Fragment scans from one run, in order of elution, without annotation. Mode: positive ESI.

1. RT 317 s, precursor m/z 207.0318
207.032(100) | 192.980(10) | 165.113(7) | 166.098(1) | 148.087(1)
189.091(1) | 192.008(1)

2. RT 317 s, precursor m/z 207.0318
192.920(100) | 165.129(10) | 189.132(5) | 194.041(4)

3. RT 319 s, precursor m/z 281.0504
263.195(100) | 267.073(69) | 207.057(39) | 203.030(25) | 245.116(18)
149.990(16) | 264.931(15) | 235.255(15) | 225.078(9) | 167.009(6)
269.101(5) | 267.942(4) | 93.080(4)

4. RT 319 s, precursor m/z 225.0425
209.029(100) | 211.008(12)

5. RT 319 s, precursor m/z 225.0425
209.001(100) | 210.970(13) | 207.081(11)

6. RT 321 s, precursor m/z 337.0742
319.263(100) | 277.084(24) | 222.989(17) | 301.120(16) | 281.064(15)
210.252(14) | 258.740(11) | 149.076(11) | 279.256(10) | 249.128(10)
267.119(10) | 181.179(10) | 320.143(9) | 190.186(9) | 164.807(8)
184.142(8) | 137.123(8) | 97.089(8)

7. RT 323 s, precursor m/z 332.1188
315.207(100) | 208.981(30) | 287.121(29) | 273.025(26) | 297.235(23)
290.249(23) | 246.947(23) | 296.069(19) | 257.218(18) | 82.084(17)
258.284(16) | 245.153(16) | 274.070(15) | 192.138(14) | 149.930(13)
207.996(13) | 196.885(12) | 187.110(12)

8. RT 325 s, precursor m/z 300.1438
283.287(100) | 284.177(71) | 165.021(19) | 263.294(19) | 254.175(14)
258.082(13) | 188.169(11) | 210.147(9) | 265.308(9) | 167.107(8)
106.091(8) | 238.199(7) | 243.264(7) | 194.057(6) | 195.209(6)
226.253(6) | 280.893(6) | 240.248(6)

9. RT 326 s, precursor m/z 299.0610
283.080(100) | 281.032(89) | 199.111(30) | 253.236(26) | 239.136(25)
263.079(20) | 282.119(19) | 201.040(11) | 187.024(9) | 189.211(9)
235.210(9) | 271.141(9) | 123.166(8) | 111.134(6) | 155.196(5)
225.164(5) | 167.080(5) | 209.168(5)

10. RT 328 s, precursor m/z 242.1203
225.223(100) | 224.221(86) | 182.058(82) | 206.164(30) | 183.133(24)
193.104(19) | 199.966(19) | 201.066(17) | 166.070(16) | 171.029(14)
69.045(11) | 199.116(11) | 102.089(10) | 207.251(10) | 170.196(7)
179.956(6) | 86.051(6) | 214.167(6)

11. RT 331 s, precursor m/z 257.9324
241.080(100) | 240.061(58) | 226.179(34) | 239.261(23) | 127.985(16)
173.064(16) | 186.030(15) | 133.018(14) | 198.155(13) | 223.169(12)
222.186(12) | 197.119(10) | 212.030(10) | 137.923(10) | 106.028(10)
213.199(8) | 84.982(7) | 175.179(6)

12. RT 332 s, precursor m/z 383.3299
365.242(100) | 323.062(21) | 366.177(20) | 157.119(13) | 253.179(10)
284.898(9) | 107.081(9) | 301.317(8) | 355.421(8) | 341.338(7)
271.228(7) | 81.038(7) | 239.197(7) | 225.198(6) | 243.256(6)
175.049(6) | 197.207(6) | 347.290(6)

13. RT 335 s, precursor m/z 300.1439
283.198(100) | 282.140(32) | 284.345(20) | 256.162(12) | 240.246(9)
106.032(5) | 215.081(5) | 186.167(5) | 239.030(5)

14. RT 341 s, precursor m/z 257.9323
241.204(100) | 240.286(80) | 239.123(62) | 215.019(45) | 216.936(20)
223.144(20) | 198.199(18) | 164.083(15) | 174.159(12) | 222.062(11)
226.131(11) | 244.280(11) | 181.114(10) | 95.097(10) | 180.121(10)
197.218(10) | 171.102(9) | 129.038(8)

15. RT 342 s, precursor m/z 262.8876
245.065(100) | 219.181(11) | 164.807(10) | 217.212(8) | 175.028(8)
203.047(7) | 109.142(7) | 149.137(6) | 123.148(5) | 245.999(5)
207.206(5) | 221.158(4) | 136.973(4)

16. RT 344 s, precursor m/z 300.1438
283.120(100) | 282.319(63) | 240.160(27) | 241.190(26) | 112.997(15)
93.042(15) | 83.089(12) | 168.128(12) | 242.207(11) | 197.097(9)
152.127(8) | 259.241(8) | 266.011(7) | 95.108(7) | 164.959(6)
118.871(5) | 265.312(5) | 239.280(4)

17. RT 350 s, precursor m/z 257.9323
241.199(100) | 239.229(33) | 122.851(15) | 150.870(13) | 163.110(12)
111.085(10) | 147.103(10) | 214.010(9) | 216.065(8) | 216.912(7)
202.081(7) | 134.055(7) | 211.245(7) | 212.142(7) | 101.908(5)
222.170(5) | 98.083(5) | 179.084(4)

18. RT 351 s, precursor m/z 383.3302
365.257(100) | 323.196(17) | 347.226(9) | 157.054(9) | 136.965(9)
309.288(9) | 225.167(8) | 366.269(8) | 163.054(6) | 285.068(6)
243.195(6) | 321.332(6) | 253.288(6) | 179.178(6) | 107.071(5)
337.262(5) | 341.241(5) | 175.209(5)

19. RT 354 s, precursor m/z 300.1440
300.148(100) | 282.062(35) | 283.029(25) | 167.163(12) | 216.057(11)
240.024(10) | 257.739(6) | 240.847(6) | 272.153(6) | 255.274(5)
198.044(5) | 223.265(4) | 99.086(4) | 258.872(3) | 167.967(3)
210.113(3) | 180.935(3) | 158.878(3)

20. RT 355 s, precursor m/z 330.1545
330.155(100) | 186.058(12) | 145.104(7) | 268.263(4) | 269.267(1)
207.124(1) | 258.097(1) | 124.087(1) | 165.113(1)

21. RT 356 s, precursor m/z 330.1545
207.130(100) | 268.158(84) | 330.150(68) | 269.259(41) | 313.207(32)
312.231(23) | 186.138(17) | 272.135(15) | 145.095(13) | 295.114(12)
271.128(9) | 311.289(9) | 164.979(8) | 288.213(7) | 284.177(6)
270.234(6) | 256.225(6) | 187.037(6)

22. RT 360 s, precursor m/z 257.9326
241.167(100) | 240.001(80) | 197.133(21) | 198.061(17) | 212.024(12)
215.208(11) | 225.145(8) | 195.028(8) | 214.109(8) | 217.140(7)
226.189(7) | 243.023(5) | 101.092(5) | 235.244(4) | 213.123(4)

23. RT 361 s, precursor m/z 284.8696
267.131(100) | 269.099(74) | 243.151(50) | 266.328(25) | 239.232(23)
211.192(16) | 249.129(16) | 187.038(15) | 268.185(14) | 155.054(14)
197.242(13) | 169.165(12) | 227.210(12) | 151.161(12) | 121.131(9)
95.123(9) | 157.043(9) | 248.139(9)

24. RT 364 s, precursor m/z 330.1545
330.156(100) | 186.058(12) | 145.104(8) | 268.263(4) | 269.266(2)
258.098(1) | 207.124(1) | 165.113(1) | 124.087(1)

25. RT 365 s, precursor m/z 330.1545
206.987(100) | 268.205(88) | 312.784(61) | 269.245(45) | 186.021(34)
253.044(12) | 187.126(11) | 272.209(9) | 313.748(9) | 213.201(8)
284.193(7) | 145.114(6) | 285.139(6) | 311.240(5) | 254.195(5)
244.057(5) | 315.222(5)

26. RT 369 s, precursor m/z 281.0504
263.130(100) | 207.141(43) | 206.248(24) | 245.199(15) | 265.088(12)
267.085(12) | 221.130(11) | 239.151(11) | 223.039(10) | 264.197(9)
150.046(7) | 169.198(6) | 253.261(5) | 222.047(5) | 246.103(5)
151.078(4) | 148.907(4)

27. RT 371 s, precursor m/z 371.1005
285.009(100) | 355.070(94) | 266.999(64) | 281.051(11) | 299.061(6)
149.045(6)

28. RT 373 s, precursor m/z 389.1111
371.264(100) | 372.249(57) | 297.085(56) | 329.286(35) | 266.965(25)
209.115(25) | 353.312(25) | 343.289(22) | 328.194(19) | 345.931(17)
312.015(16) | 283.059(15) | 345.272(15) | 241.094(15) | 326.909(14)
135.076(13) | 318.082(12) | 276.141(11)

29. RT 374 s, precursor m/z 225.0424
209.029(100) | 211.008(15)

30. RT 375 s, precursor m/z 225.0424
208.979(100) | 210.998(14) | 207.084(9)

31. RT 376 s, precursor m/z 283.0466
283.048(100) | 266.021(1) | 267.017(1)

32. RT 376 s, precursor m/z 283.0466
266.974(100) | 265.117(59) | 265.886(34) | 89.015(23) | 247.228(14)
133.041(13) | 209.026(13) | 269.114(12) | 177.104(12) | 123.078(10)
195.097(8) | 130.930(8) | 211.059(6) | 155.836(5) | 122.088(5)
241.084(5) | 221.107(5) | 251.267(4)

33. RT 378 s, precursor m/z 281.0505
207.076(100) | 265.134(44) | 263.129(35) | 245.296(28) | 267.025(24)
249.238(20) | 197.019(19) | 204.929(17) | 236.062(10) | 234.865(9)
119.012(9) | 98.930(8) | 175.184(8) | 222.821(7) | 193.116(4)

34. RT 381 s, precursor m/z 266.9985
249.103(100) | 169.077(58) | 231.177(53) | 176.095(38) | 209.172(34)
121.073(26) | 207.156(24) | 211.177(23) | 137.075(21) | 154.998(19)
129.002(18) | 248.230(18) | 224.820(17) | 205.900(16) | 151.093(14)
221.206(13) | 122.010(12) | 177.095(12)

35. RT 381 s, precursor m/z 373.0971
357.067(100) | 287.007(89) | 268.996(54) | 285.009(23) | 266.999(13)
286.010(11) | 283.048(8) | 267.998(7) | 301.058(6)

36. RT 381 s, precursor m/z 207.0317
207.032(100) | 192.980(9) | 165.113(9) | 193.979(1) | 166.097(1)
192.007(1) | 148.088(1) | 110.942(1)

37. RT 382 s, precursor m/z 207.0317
192.968(100) | 165.166(17) | 194.050(12) | 189.080(10) | 196.110(8)
204.137(6)

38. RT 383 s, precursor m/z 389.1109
371.195(100) | 297.044(61) | 372.246(27) | 257.197(27) | 305.757(22)
273.292(18) | 69.090(16) | 304.085(15) | 373.088(11) | 370.392(10)
343.175(9) | 165.047(8) | 355.081(5) | 301.154(5)

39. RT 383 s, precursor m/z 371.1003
285.010(100) | 355.070(87) | 266.999(64) | 281.051(12) | 299.062(6)
149.045(5)

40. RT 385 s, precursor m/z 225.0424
209.029(100) | 211.008(14)

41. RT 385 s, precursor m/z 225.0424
209.008(100) | 211.104(11)

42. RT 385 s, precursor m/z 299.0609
283.048(100) | 267.020(6) | 250.981(6) | 92.961(6) | 97.960(6)
142.912(5) | 104.022(5) | 192.989(5) | 103.948(5) | 154.073(4)
162.073(4)

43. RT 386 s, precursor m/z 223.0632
206.967(100) | 208.936(17)

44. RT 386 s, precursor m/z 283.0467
265.206(100) | 266.856(70) | 181.192(18) | 177.102(11) | 241.175(10)
86.123(9) | 251.263(9) | 101.084(8) | 269.049(8) | 208.940(7)
169.052(6) | 223.224(5) | 193.181(5) | 227.280(4)

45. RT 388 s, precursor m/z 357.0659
357.067(100) | 287.007(47) | 268.996(28) | 285.010(14) | 286.010(10)
266.998(8) | 267.999(5) | 341.037(3)

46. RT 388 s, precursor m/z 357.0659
268.971(100) | 267.114(19) | 286.970(18) | 267.972(16) | 340.939(15)
270.920(10) | 269.912(8) | 339.344(8)

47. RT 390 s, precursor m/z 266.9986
183.092(100) | 145.104(100) | 250.972(95) | 129.073(83) | 249.984(70)
122.060(57) | 176.111(38)

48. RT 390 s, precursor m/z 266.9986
249.151(100) | 169.080(84) | 175.969(61) | 211.012(54) | 231.129(34)
225.184(34) | 123.139(30) | 248.292(28) | 221.135(27) | 129.034(24)
190.175(22) | 193.191(21) | 207.085(20) | 176.964(16) | 155.058(16)
223.174(13) | 209.233(10) | 202.855(10)

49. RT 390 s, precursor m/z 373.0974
357.068(100) | 287.007(82) | 268.996(51) | 285.010(25) | 266.998(16)
286.010(10) | 267.998(9) | 301.059(5) | 283.049(5) | 248.982(5)
192.993(5) | 234.956(5)

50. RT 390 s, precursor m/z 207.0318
207.032(100) | 192.980(11) | 165.113(7) | 193.979(3) | 166.098(2)
176.983(1) | 144.881(1) | 148.089(1) | 185.067(1)

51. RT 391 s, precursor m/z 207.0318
192.911(100) | 193.911(12) | 165.076(10) | 166.158(8) | 203.974(7)
132.998(4)

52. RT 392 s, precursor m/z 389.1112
371.294(100) | 372.246(60) | 328.981(58) | 297.064(55) | 273.072(28)
380.740(25) | 241.262(22) | 221.227(19) | 344.918(19) | 108.989(18)
355.185(16) | 240.091(14) | 237.266(13) | 219.269(13) | 326.360(11)
330.201(10) | 95.038(10) | 204.960(9)

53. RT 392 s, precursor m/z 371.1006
285.009(100) | 355.069(89) | 266.999(62) | 281.050(11) | 299.062(5)
149.045(5) | 268.978(5)

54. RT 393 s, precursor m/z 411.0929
393.283(100) | 351.247(65) | 392.377(45) | 368.957(27) | 394.257(15)
402.807(14) | 350.233(13) | 365.388(10) | 373.842(10) | 221.141(9)
379.243(8) | 159.105(8) | 150.032(8) | 217.225(8) | 261.288(8)
337.259(7) | 326.243(7) | 353.398(7)

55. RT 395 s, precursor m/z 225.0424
209.029(100) | 166.957(34) | 211.009(8) | 105.033(8) | 185.901(8)
93.078(7) | 197.101(7) | 98.938(6) | 101.064(6)

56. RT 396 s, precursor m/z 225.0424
209.072(100) | 207.226(92) | 179.105(25) | 165.101(24) | 211.100(16)
189.165(10) | 167.049(10) | 197.100(9) | 125.124(9) | 183.174(9)
207.959(8) | 169.184(7) | 162.085(6)

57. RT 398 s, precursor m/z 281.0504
263.101(100) | 206.996(69) | 245.175(46) | 206.091(32) | 205.064(22)
239.156(10) | 237.194(9) | 223.171(9) | 253.107(8) | 148.998(8)
150.939(7) | 104.911(7) | 235.132(6) | 221.081(6) | 123.061(5)
141.079(5) | 150.017(5) | 193.226(5)

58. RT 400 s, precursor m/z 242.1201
223.987(100) | 182.132(43) | 225.152(42) | 127.983(19) | 198.186(13)
186.056(12) | 109.092(11) | 200.178(11) | 135.876(11) | 121.134(7)
197.149(7) | 169.920(7) | 169.117(6) | 181.146(6) | 168.147(6)
140.107(5) | 196.206(5) | 111.020(4)

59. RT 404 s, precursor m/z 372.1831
356.009(100) | 355.080(9)

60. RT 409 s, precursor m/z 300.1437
282.121(100) | 283.266(69) | 284.039(33) | 165.088(22) | 265.117(20)
286.258(18) | 109.104(18) | 241.136(16) | 176.175(15) | 204.924(13)
222.760(11) | 152.167(10) | 256.228(8) | 196.151(8) | 214.999(7)
258.290(7) | 120.142(7) | 198.106(6)

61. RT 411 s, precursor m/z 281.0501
263.146(100) | 207.100(54) | 245.255(28) | 206.049(28) | 220.945(16)
235.178(13) | 149.062(13) | 151.004(12) | 223.128(12) | 262.182(10)
205.111(9) | 123.044(8) | 139.062(8) | 219.124(8) | 150.101(6)
185.128(5) | 264.125(5)

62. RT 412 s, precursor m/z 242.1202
225.033(100) | 182.121(90) | 224.074(67) | 183.232(31) | 196.209(15)
184.108(13) | 206.031(11) | 149.105(8) | 200.890(7) | 134.923(6)
123.046(6) | 81.095(5) | 185.187(5) | 142.035(5) | 186.104(5)

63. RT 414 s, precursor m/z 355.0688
266.941(100) | 337.243(34) | 285.027(28) | 269.042(13) | 295.184(10)
255.163(9) | 281.208(8) | 199.052(7) | 339.188(7) | 309.198(6)
299.217(6) | 293.916(5) | 267.949(5) | 297.154(4)

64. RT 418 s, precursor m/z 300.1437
283.138(100) | 282.056(88) | 240.064(27) | 238.817(16) | 241.014(16)
190.062(15) | 258.085(15) | 283.983(13) | 254.149(13) | 127.089(11)
257.121(10) | 111.973(10) | 264.177(9) | 99.026(8) | 272.124(7)
209.204(7) | 172.039(7) | 199.001(7)

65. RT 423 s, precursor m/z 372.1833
356.080(100) | 355.138(50) | 354.279(20) | 286.974(14) | 356.951(8)
313.183(8) | 329.659(7) | 269.230(7) | 242.212(7) | 268.249(7)
308.989(5) | 310.120(5) | 240.070(5) | 236.985(4) | 336.026(4)

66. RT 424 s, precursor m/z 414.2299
397.163(100) | 357.163(73) | 396.247(56) | 326.792(43) | 328.967(29)
301.053(26) | 353.984(17) | 395.242(15) | 356.235(13) | 277.712(12)
355.069(12) | 283.093(11) | 255.152(11) | 405.779(11) | 378.140(10)
302.141(9) | 379.151(9) | 238.053(9)

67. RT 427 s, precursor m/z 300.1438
283.250(100) | 282.302(59) | 164.954(32) | 240.175(27) | 241.071(20)
265.177(20) | 168.050(12) | 188.080(10) | 230.152(7) | 259.078(6)
284.020(6) | 170.106(6)

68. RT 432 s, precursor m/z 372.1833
356.077(100) | 372.186(27) | 355.276(11)

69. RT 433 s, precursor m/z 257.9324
241.208(100) | 239.091(22) | 198.079(18) | 183.168(18) | 168.202(13)
190.015(12) | 215.935(11) | 109.945(9) | 230.165(9) | 226.153(8)
200.962(7) | 142.083(6) | 127.943(5) | 217.022(5) | 140.097(4)
180.031(4)

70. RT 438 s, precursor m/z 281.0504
263.134(100) | 207.053(81) | 206.060(63) | 204.977(26) | 266.955(19)
245.144(18) | 151.024(17) | 147.140(15) | 165.147(9) | 264.920(9)
223.017(8) | 253.275(8) | 154.990(7) | 196.831(7) | 109.040(6)
125.152(6) | 220.982(6) | 237.007(6)

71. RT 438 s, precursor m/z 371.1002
285.010(100) | 355.070(88) | 266.999(60) | 281.051(10) | 299.062(7)
149.045(6) | 268.978(4)

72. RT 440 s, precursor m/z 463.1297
445.127(100) | 405.439(22) | 371.051(17) | 223.106(17) | 149.062(16)
297.088(14) | 403.441(14) | 446.197(12) | 427.288(10) | 397.254(10)
249.199(8) | 153.101(7) | 430.370(6) | 343.274(6) | 429.520(6)
294.332(6) | 349.424(5) | 327.154(5)

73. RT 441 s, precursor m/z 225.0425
209.029(100) | 211.008(16)

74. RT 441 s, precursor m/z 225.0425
208.948(100) | 210.986(12)

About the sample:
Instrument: LTQ Velos ETD
Run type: blank
Method: LC-MS/MS lipidomics positive mode
Dataset: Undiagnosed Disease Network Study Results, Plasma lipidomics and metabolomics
